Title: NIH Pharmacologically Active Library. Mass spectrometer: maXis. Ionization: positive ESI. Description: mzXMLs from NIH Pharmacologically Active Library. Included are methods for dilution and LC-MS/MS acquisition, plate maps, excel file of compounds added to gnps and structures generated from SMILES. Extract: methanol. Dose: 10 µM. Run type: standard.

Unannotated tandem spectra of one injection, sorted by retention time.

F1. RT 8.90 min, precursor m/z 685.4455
#Product m/z	norm. int.
685.435	100
683.408	6
407.223	5
638.728	5
663.100	5
326.090	5
673.720	5
681.586	5
243.940	4
650.847	4
215.111	4
207.141	4
481.830	4
597.316	4

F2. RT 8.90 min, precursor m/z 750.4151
#Product m/z	norm. int.
709.385	100
710.382	71
711.381	60
712.382	32
693.346	25
696.348	23
653.310	21
695.352	20
694.343	19
667.181	18
227.125	17
637.279	16
748.812	16
339.875	15

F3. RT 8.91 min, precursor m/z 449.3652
#Product m/z	norm. int.
447.282	100
194.110	49
173.108	48
211.136	48
230.116	48
214.962	47
446.398	43
292.170	39
158.960	38
89.876	37
258.920	36
114.089	35
152.146	34
157.975	31

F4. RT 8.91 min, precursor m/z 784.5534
#Product m/z	norm. int.
122.095	100
124.089	28
496.275	23
123.099	20
552.333	19
759.509	15
108.078	15
640.182	14
781.531	14
607.385	14
186.119	13
610.084	12
670.990	12
189.110	12

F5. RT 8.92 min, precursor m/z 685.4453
#Product m/z	norm. int.
685.435	100
258.194	3
328.110	3
531.140	2
233.085	2
386.138	2
597.326	2
663.501	2
221.107	2
376.198	2
514.787	2
223.133	2
272.930	2
487.105	2

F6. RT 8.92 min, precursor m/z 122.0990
#Product m/z	norm. int.
107.073	100
106.065	90
122.098	44
94.066	34
108.076	31
107.035	26
71.103	25
105.939	25
79.034	23
103.953	22
120.078	21
92.060	18
106.117	7
106.875	6

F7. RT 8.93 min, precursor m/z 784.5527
#Product m/z	norm. int.
122.097	100
123.095	14
107.074	11
124.087	9
439.198	9
607.387	8
784.544	8
781.512	7
496.258	7
383.130	7
108.082	6
121.835	6
611.432	6
122.069	5

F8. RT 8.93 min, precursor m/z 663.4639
#Product m/z	norm. int.
495.265	100
439.200	93
383.137	75
607.387	63
551.328	54
552.327	54
384.142	45
496.262	39
327.077	37
608.392	27
661.460	25
307.111	24
351.226	23
133.083	19

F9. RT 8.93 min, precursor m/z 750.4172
#Product m/z	norm. int.
709.379	100
711.376	56
710.380	54
712.386	50
693.346	35
696.324	18
694.348	14
696.334	14
685.430	12
713.403	10
415.946	9
158.123	9
676.954	9
695.337	9

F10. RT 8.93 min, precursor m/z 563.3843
#Product m/z	norm. int.
563.377	100
561.380	50
282.284	22
273.177	22
144.825	21
184.886	20
380.278	20
111.099	19
171.066	19
409.066	19
271.197	18
311.314	17
429.197	16
179.972	15

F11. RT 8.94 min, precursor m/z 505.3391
#Product m/z	norm. int.
503.328	100
232.967	89
308.197	82
443.251	77
216.825	76
391.132	73
129.993	68
228.095	68
460.290	68
433.222	65
174.131	59
411.267	59
502.399	59
318.207	56

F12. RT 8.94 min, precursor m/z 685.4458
#Product m/z	norm. int.
685.437	100
497.270	1
385.149	1
682.433	1
496.261	1
621.432	1
598.329	1
441.204	1
240.923	1
491.208	1
683.435	1
559.715	1
657.221	1
111.122	1

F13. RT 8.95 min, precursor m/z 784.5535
#Product m/z	norm. int.
122.098	100
123.096	13
124.086	12
495.265	11
107.073	6
608.397	6
607.389	5
782.520	4
496.278	4
663.471	4
664.457	3
226.954	3
551.327	3
119.125	3

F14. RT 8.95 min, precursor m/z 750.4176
#Product m/z	norm. int.
709.381	100
710.382	61
711.378	36
693.354	26
685.443	25
712.382	25
686.443	20
695.358	13
694.335	12
696.372	11
713.404	10
487.171	9
631.411	9
352.081	8

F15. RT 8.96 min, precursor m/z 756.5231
#Product m/z	norm. int.
94.067	100
685.437	55
712.380	48
686.438	46
713.362	39
711.382	37
687.466	30
713.398	26
662.764	23
158.966	23
753.276	23
607.397	22
317.260	21
331.214	21

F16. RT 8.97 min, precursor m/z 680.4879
#Product m/z	norm. int.
439.203	100
495.265	91
551.329	80
496.269	44
607.390	42
552.330	35
383.140	27
440.205	26
608.395	18
663.454	11
384.144	9
553.332	8
327.080	8
664.462	7

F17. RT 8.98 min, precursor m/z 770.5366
#Product m/z	norm. int.
108.082	100
109.084	49
226.948	24
495.276	15
727.360	14
81.071	10
552.331	10
686.448	10
685.446	9
219.182	9
284.187	9
551.266	9
362.917	8
684.281	8

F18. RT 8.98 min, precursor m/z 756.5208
#Product m/z	norm. int.
685.439	100
94.066	95
686.440	52
687.429	28
712.375	28
95.064	21
687.448	20
688.450	19
716.791	16
287.282	15
245.074	15
455.286	15
696.365	15
93.993	14

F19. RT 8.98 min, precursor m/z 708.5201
#Product m/z	norm. int.
551.330	100
663.452	81
607.388	75
496.269	69
439.201	67
495.264	64
687.474	47
706.482	44
608.396	41
609.402	37
383.145	36
705.468	34
440.217	34
705.521	33

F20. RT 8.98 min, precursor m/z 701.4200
#Product m/z	norm. int.
226.952	100
701.425	61
699.427	52
158.966	49
698.987	48
294.939	43
369.703	35
502.310	32
227.951	27
687.956	27
97.070	26
321.314	26
543.337	26
699.500	24

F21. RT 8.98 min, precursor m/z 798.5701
#Product m/z	norm. int.
136.113	100
137.111	34
134.097	17
138.103	13
607.385	12
795.547	11
495.270	10
796.546	9
133.080	9
686.424	7
608.385	7
664.463	7
121.835	7
439.205	6

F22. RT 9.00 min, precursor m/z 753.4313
#Product m/z	norm. int.
685.431	100
709.380	53
686.432	48
712.374	33
94.067	30
710.379	29
711.376	20
687.440	18
693.354	11
713.372	9
496.254	8
632.456	8
71.074	7
287.137	7

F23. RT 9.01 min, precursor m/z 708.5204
#Product m/z	norm. int.
607.388	100
495.256	82
439.208	68
496.265	57
551.328	53
687.480	52
663.455	51
552.317	44
383.143	36
665.448	33
440.211	33
498.272	29
664.454	25
705.482	24

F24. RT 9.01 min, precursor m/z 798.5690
#Product m/z	norm. int.
136.112	100
137.111	53
134.095	13
794.515	10
795.528	8
495.255	8
796.540	8
138.091	7
551.327	6
101.058	6
796.170	6
121.091	6
131.963	6
795.850	6

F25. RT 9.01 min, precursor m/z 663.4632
#Product m/z	norm. int.
495.265	100
439.203	91
383.141	60
551.328	45
496.267	36
327.079	34
440.206	28
552.332	20
384.144	20
607.387	13
328.079	11
251.049	9
307.106	8
497.267	7

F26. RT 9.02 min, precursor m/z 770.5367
#Product m/z	norm. int.
108.081	100
109.080	20
685.434	11
495.263	11
107.077	8
767.776	8
226.952	7
728.396	7
158.962	6
383.141	6
607.378	6
55.937	5
497.371	5
768.079	5

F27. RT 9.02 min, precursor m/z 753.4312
#Product m/z	norm. int.
685.434	100
686.438	37
94.066	15
709.382	15
687.440	11
711.388	10
710.372	8
712.382	7
696.335	5
387.206	5
695.451	5
696.366	5
495.266	4
631.427	4

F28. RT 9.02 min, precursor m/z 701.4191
#Product m/z	norm. int.
701.411	100
226.952	73
158.964	57
698.494	54
698.973	39
685.431	36
548.275	30
129.981	29
421.174	27
699.491	24
438.791	24
697.994	24
545.347	23
607.398	23

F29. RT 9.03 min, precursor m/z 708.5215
#Product m/z	norm. int.
495.268	100
551.330	76
439.204	56
384.137	43
383.141	42
607.380	38
496.270	37
608.393	36
552.331	35
663.439	32
440.195	26
669.449	22
313.203	19
687.469	18

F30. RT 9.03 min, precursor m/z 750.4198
#Product m/z	norm. int.
685.435	100
709.377	48
710.387	26
711.377	24
686.432	19
712.377	10
693.360	9
696.356	8
695.334	8
306.783	7
653.317	6
713.400	6
333.059	6
686.522	6

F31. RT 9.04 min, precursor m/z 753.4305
#Product m/z	norm. int.
685.435	100
686.439	47
711.378	19
709.376	19
94.066	17
710.396	17
687.438	9
653.304	6
712.382	5
688.441	4
695.345	4
694.347	4
703.428	4
495.212	4

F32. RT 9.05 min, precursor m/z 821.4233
#Product m/z	norm. int.
685.434	100
686.438	70
161.106	45
158.098	26
163.123	23
162.126	20
687.438	19
688.462	16
156.079	14
158.154	14
164.143	10
157.136	9
495.268	9
818.633	9

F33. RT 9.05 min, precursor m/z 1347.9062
#Product m/z	norm. int.
685.433	100
686.438	42
687.446	13
688.435	3
684.817	2
703.444	2
687.165	2
701.429	2
327.313	2
608.954	1
565.000	1
589.723	1
663.448	1
629.722	1

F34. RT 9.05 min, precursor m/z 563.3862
#Product m/z	norm. int.
297.193	100
447.295	74
226.957	60
561.369	60
158.961	59
331.217	57
499.268	56
449.275	55
509.131	53
516.409	52
561.338	51
304.223	49
273.845	45
462.765	45

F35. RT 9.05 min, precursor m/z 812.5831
#Product m/z	norm. int.
150.127	100
147.090	47
151.130	26
148.111	25
226.954	17
686.427	14
265.969	13
685.427	13
469.309	12
104.050	12
667.319	12
152.118	9
150.094	9
132.084	9

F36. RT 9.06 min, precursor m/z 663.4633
#Product m/z	norm. int.
495.265	100
439.204	90
383.141	71
551.328	40
496.269	39
327.078	34
440.206	31
384.145	17
552.331	15
607.388	10
328.081	10
307.108	9
441.210	7
251.047	7

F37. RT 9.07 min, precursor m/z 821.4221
#Product m/z	norm. int.
685.432	100
686.438	60
158.098	54
161.108	26
162.126	24
687.430	18
159.102	14
160.114	11
163.126	9
164.146	8
764.140	7
408.248	6
157.101	5
383.143	5

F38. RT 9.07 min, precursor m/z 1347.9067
#Product m/z	norm. int.
685.434	100
686.438	44
687.440	15
689.441	2
663.451	1
688.438	1
686.732	1

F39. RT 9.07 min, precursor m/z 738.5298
#Product m/z	norm. int.
439.222	100
736.509	77
265.960	66
736.841	57
226.953	56
439.205	55
495.258	54
685.420	52
607.400	50
713.432	48
685.451	46
690.510	46
706.363	45
604.399	43

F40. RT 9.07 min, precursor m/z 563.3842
#Product m/z	norm. int.
226.952	100
561.407	98
561.537	85
117.089	82
245.126	74
227.005	70
487.337	69
363.221	67
519.321	67
158.963	66
463.184	66
214.102	64
156.959	62
240.163	61

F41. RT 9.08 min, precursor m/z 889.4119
#Product m/z	norm. int.
158.964	100
226.948	65
227.156	53
225.138	44
229.127	34
227.122	32
225.192	30
102.858	26
199.122	26
237.809	25
169.083	24
230.152	23
685.438	23
225.165	22

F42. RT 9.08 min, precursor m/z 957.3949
#Product m/z	norm. int.
226.953	100
158.962	84
685.435	63
292.153	38
389.245	28
214.941	26
291.222	25
159.969	24
297.189	23
955.619	23
234.186	22
447.328	22
496.842	22
227.956	22

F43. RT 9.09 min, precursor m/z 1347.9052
#Product m/z	norm. int.
685.435	100
686.439	41
687.441	11
688.438	2
663.449	1
664.468	1

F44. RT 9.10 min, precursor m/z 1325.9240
#Product m/z	norm. int.
663.451	100
495.267	85
551.327	73
607.387	71
608.388	46
664.457	41
552.330	35
496.271	34
497.271	17
439.201	15
553.341	14
226.953	14
665.466	13
440.204	9

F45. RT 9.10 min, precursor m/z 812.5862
#Product m/z	norm. int.
150.129	100
148.112	56
147.091	20
154.094	16
151.129	16
685.420	16
595.226	14
70.073	14
686.446	13
155.097	13
121.090	11
152.132	11
78.020	11
129.995	10

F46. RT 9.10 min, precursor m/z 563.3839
#Product m/z	norm. int.
563.380	100
226.959	32
386.220	21
524.514	19
255.113	15
309.239	15
561.392	14
560.378	13
560.548	13
559.756	12
175.786	12
495.256	12
203.911	12
525.385	12

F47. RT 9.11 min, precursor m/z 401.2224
#Product m/z	norm. int.
278.075	100
191.142	71
345.166	53
222.016	48
264.102	46
352.680	41
147.121	36
280.076	35
342.020	35
250.065	35
269.067	31
345.653	31
186.111	30
211.032	30

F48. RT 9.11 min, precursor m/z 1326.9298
#Product m/z	norm. int.
663.452	100
607.389	74
495.267	64
551.326	54
664.458	38
608.393	35
552.327	21
496.269	20
665.466	18
439.203	10
553.335	8
440.208	6
497.261	5
609.397	5

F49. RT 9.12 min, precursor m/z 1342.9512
#Product m/z	norm. int.
685.435	100
686.439	31
663.454	10
551.325	7
607.390	5
495.264	5
664.459	4
687.437	3
608.394	2
665.459	2
609.392	2
552.330	2

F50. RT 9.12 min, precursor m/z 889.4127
#Product m/z	norm. int.
158.966	100
226.953	67
685.437	57
224.143	46
227.151	41
228.173	40
230.148	33
208.984	23
203.891	22
158.915	21
228.291	21
719.975	21
127.868	21
231.102	21

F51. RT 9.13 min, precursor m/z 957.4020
#Product m/z	norm. int.
158.964	100
226.953	79
685.430	41
953.632	31
292.187	30
184.886	25
293.162	24
297.244	23
299.179	23
155.055	22
290.234	20
297.196	20
664.321	20
686.443	19

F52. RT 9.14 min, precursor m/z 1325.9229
#Product m/z	norm. int.
663.448	100
551.326	94
607.388	93
495.265	79
496.265	48
664.452	43
552.331	40
608.390	27
665.460	19
439.202	16
553.336	11
440.213	7
226.956	7
609.398	7

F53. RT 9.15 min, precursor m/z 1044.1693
#Product m/z	norm. int.
691.407	100
691.911	77
692.417	64
692.916	45
647.420	39
693.403	35
693.417	30
664.321	24
722.382	23
720.367	18
226.948	18
648.426	17
693.919	16
383.233	16

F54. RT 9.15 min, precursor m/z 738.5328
#Product m/z	norm. int.
440.222	100
554.410	90
736.431	90
685.437	87
493.074	81
668.307	76
539.192	74
158.965	71
693.930	71
496.260	69
192.000	68
226.962	68
432.315	68
708.332	68

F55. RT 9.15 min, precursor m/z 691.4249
#Product m/z	norm. int.
688.448	100
687.445	49
689.446	33
495.255	21
383.143	17
607.396	16
439.216	11
617.782	11
496.284	10
664.459	10
664.495	9
440.208	9
455.404	9
461.191	9

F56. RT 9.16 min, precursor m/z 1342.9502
#Product m/z	norm. int.
685.436	100
686.439	27
663.452	11
607.390	9
551.327	8
664.457	6
687.443	4
495.263	3
608.390	3
552.329	3
665.463	1
496.269	1

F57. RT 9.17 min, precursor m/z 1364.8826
#Product m/z	norm. int.
701.406	100
702.409	51
703.409	20
663.462	15
607.392	14
551.326	11
495.266	10
704.410	9
708.514	9
552.348	6
158.964	5
430.922	5
226.948	5
664.439	4

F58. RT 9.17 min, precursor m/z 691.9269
#Product m/z	norm. int.
688.444	100
439.209	40
495.279	22
689.446	22
466.816	22
663.433	21
371.035	19
617.391	18
616.818	17
641.896	17
163.041	17
383.128	16
438.291	16
608.414	16

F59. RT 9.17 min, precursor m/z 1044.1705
#Product m/z	norm. int.
691.412	100
692.414	100
691.917	64
647.411	49
693.419	45
662.456	24
692.902	23
685.435	20
700.926	17
226.948	17
380.294	17
694.431	17
648.420	17
689.920	16

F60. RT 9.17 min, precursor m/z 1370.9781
#Product m/z	norm. int.
663.450	100
607.391	73
551.330	51
664.452	35
708.513	35
608.389	28
552.327	27
495.262	25
702.408	25
709.514	23
496.272	20
665.459	18
606.290	13
701.421	13

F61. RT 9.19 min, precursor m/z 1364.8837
#Product m/z	norm. int.
701.406	100
702.409	42
607.393	17
663.451	15
703.408	13
551.327	9
495.264	7
685.417	5
664.467	5
704.419	4
702.715	4
708.508	4
495.270	4
447.257	3

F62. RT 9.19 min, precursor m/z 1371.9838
#Product m/z	norm. int.
663.452	100
607.387	56
551.321	41
495.262	32
708.502	29
664.459	27
552.334	24
665.464	23
608.397	22
609.403	14
553.330	11
439.200	11
709.511	11
496.267	8

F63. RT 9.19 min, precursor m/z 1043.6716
#Product m/z	norm. int.
691.408	100
648.427	56
647.437	46
692.408	45
720.386	39
685.422	36
721.371	32
692.913	31
693.911	30
686.440	28
647.406	25
383.278	24
722.389	23
706.351	23

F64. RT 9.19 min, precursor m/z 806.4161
#Product m/z	norm. int.
664.317	100
665.321	69
666.310	50
765.380	42
648.285	33
608.256	28
650.280	25
147.091	25
553.199	23
768.386	20
767.348	19
632.269	19
593.195	18
551.359	17

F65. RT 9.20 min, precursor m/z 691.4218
#Product m/z	norm. int.
688.438	100
687.442	29
689.449	24
551.333	16
479.256	15
495.265	15
290.947	15
689.411	15
686.430	14
530.672	12
439.206	12
240.080	11
210.018	11
160.010	10

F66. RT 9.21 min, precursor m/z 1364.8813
#Product m/z	norm. int.
701.408	100
702.411	55
703.411	27
551.328	11
663.449	9
704.422	8
607.383	6
226.958	5
495.266	5
686.408	4
496.257	4
705.428	4
1052.162	3
668.251	3

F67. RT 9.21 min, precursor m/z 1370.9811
#Product m/z	norm. int.
663.451	100
607.392	72
551.328	61
664.457	58
708.513	39
495.261	35
552.326	30
665.466	28
608.391	23
496.265	23
709.519	22
701.409	16
704.391	15
439.207	14

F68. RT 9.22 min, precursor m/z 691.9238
#Product m/z	norm. int.
688.441	100
495.258	75
551.337	50
607.402	45
608.158	42
158.965	40
242.243	39
470.944	39
297.196	36
384.153	35
273.153	35
689.527	34
687.456	32
404.197	31

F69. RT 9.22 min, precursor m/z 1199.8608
#Product m/z	norm. int.
537.392	100
538.395	74
685.436	63
686.442	57
539.404	41
702.438	26
539.421	19
539.438	19
536.473	18
536.363	16
512.928	15
130.092	15
685.248	15
542.488	14

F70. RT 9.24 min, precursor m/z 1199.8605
#Product m/z	norm. int.
537.395	100
685.425	50
538.401	34
686.423	22
215.765	13
241.160	12
319.884	12
539.390	12
356.666	12
537.455	11
539.289	11
665.485	11
687.442	11
311.145	10

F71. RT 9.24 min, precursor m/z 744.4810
#Product m/z	norm. int.
685.426	100
686.442	79
147.121	44
742.486	36
439.211	35
184.891	32
185.116	32
502.898	32
416.278	31
326.022	29
434.888	29
693.274	29
614.368	29
404.037	27

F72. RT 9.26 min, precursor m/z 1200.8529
#Product m/z	norm. int.
537.394	100
685.436	49
538.391	47
686.435	23
504.587	13
307.885	12
450.166	12
687.428	12
352.884	11
537.557	11
539.386	11
539.398	10
1162.023	10
271.964	9

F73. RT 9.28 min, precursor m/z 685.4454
#Product m/z	norm. int.
682.436	100
147.118	86
683.415	84
497.274	71
440.196	61
683.156	60
682.926	56
401.242	51
683.843	51
463.982	50
411.040	49
608.397	49
357.946	47
419.497	47

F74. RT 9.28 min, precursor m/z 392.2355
#Product m/z	norm. int.
147.115	100
251.016	45
287.031	41
305.043	32
311.070	25
252.020	22
104.062	19
278.854	18
293.065	18
344.105	18
365.315	18
131.086	17
248.977	17
121.033	17

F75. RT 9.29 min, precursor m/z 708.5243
#Product m/z	norm. int.
439.202	100
663.429	36
304.358	35
295.189	32
495.026	29
383.131	29
495.267	29
681.046	27
661.621	27
693.197	27
551.324	25
663.472	25
386.153	25
496.244	24

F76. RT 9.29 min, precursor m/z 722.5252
#Product m/z	norm. int.
685.434	100
686.441	28
495.248	12
551.321	11
519.157	8
685.510	8
680.776	7
223.204	7
500.768	6
607.075	6
685.192	6
495.309	6
497.265	6
546.706	6

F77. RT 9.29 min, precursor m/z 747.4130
#Product m/z	norm. int.
710.380	100
232.927	88
685.415	82
679.079	76
710.305	72
686.426	71
600.692	67
706.628	66
708.021	66
694.381	65
702.772	65
628.918	62
495.247	61
680.449	61

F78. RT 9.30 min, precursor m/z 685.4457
#Product m/z	norm. int.
685.436	100
682.927	8
147.120	6
682.421	5
683.426	5
214.917	5
430.707	4
198.945	4
270.869	4
144.935	4
479.295	4
363.711	3
507.080	3
250.950	3

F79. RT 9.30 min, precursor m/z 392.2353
#Product m/z	norm. int.
287.035	100
147.117	98
269.026	59
305.051	51
148.123	50
251.011	44
293.062	43
102.927	39
212.964	37
306.054	32
252.025	31
230.866	27
326.083	25
351.185	25

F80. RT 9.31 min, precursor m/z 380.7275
#Product m/z	norm. int.
214.912	100
283.922	67
174.996	61
194.901	60
287.886	55
208.901	54
306.236	54
134.936	47
255.906	47
284.133	47
285.887	47
343.865	47
344.086	47
215.911	46

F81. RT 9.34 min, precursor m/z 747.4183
#Product m/z	norm. int.
214.916	100
747.411	90
337.868	54
414.274	43
691.645	40
548.796	36
745.554	35
373.900	32
742.253	32
247.989	32
566.988	32
161.889	31
551.639	30
362.910	30

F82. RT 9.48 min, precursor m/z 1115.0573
#Product m/z	norm. int.
194.032	100
196.034	48
195.039	26
176.021	12
115.033	11
828.719	10
164.845	9
185.956	9
535.280	9
148.979	9
848.696	9
801.457	9
842.509	9
788.594	8

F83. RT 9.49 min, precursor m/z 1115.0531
#Product m/z	norm. int.
194.035	100
196.032	74
898.159	26
197.027	23
176.028	21
975.477	18
192.025	17
195.137	17
514.218	17
818.039	17
136.145	16
180.828	16
894.744	16
198.076	15

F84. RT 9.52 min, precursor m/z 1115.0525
#Product m/z	norm. int.
194.035	100
196.033	55
890.398	24
904.206	20
109.885	17
195.042	16
88.860	16
1003.871	15
83.962	14
158.048	14
202.014	14
195.972	13
177.015	13
922.040	13

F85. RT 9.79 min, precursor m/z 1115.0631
#Product m/z	norm. int.
196.031	100
194.034	90
706.692	32
197.048	29
146.984	25
1002.964	24
113.033	23
170.180	23
176.008	23
174.010	22
927.219	22
351.249	21
367.910	20
776.803	20

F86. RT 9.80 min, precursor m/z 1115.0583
#Product m/z	norm. int.
194.035	100
196.035	39
815.919	15
889.793	15
193.025	14
198.100	14
176.027	13
723.601	13
195.107	13
111.141	12
195.029	12
743.822	12
221.993	12
855.157	12

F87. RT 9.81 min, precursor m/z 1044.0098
#Product m/z	norm. int.
129.051	100
122.998	96
194.038	51
422.408	45
120.984	40
125.978	35
923.027	33
124.997	32
1005.455	30
196.040	29
666.724	28
685.108	28
883.742	27
518.800	26

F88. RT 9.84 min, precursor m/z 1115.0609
#Product m/z	norm. int.
194.036	100
196.033	42
577.970	16
177.007	16
178.026	16
197.045	16
459.845	15
204.033	15
114.104	15
653.719	14
803.967	14
823.788	14
477.710	13
893.656	13

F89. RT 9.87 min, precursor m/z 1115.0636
#Product m/z	norm. int.
194.035	100
196.035	38
195.035	26
195.920	20
454.539	16
165.009	13
858.227	13
921.579	11
938.903	11
1095.347	11
785.681	11
191.111	10
931.508	10
907.723	9
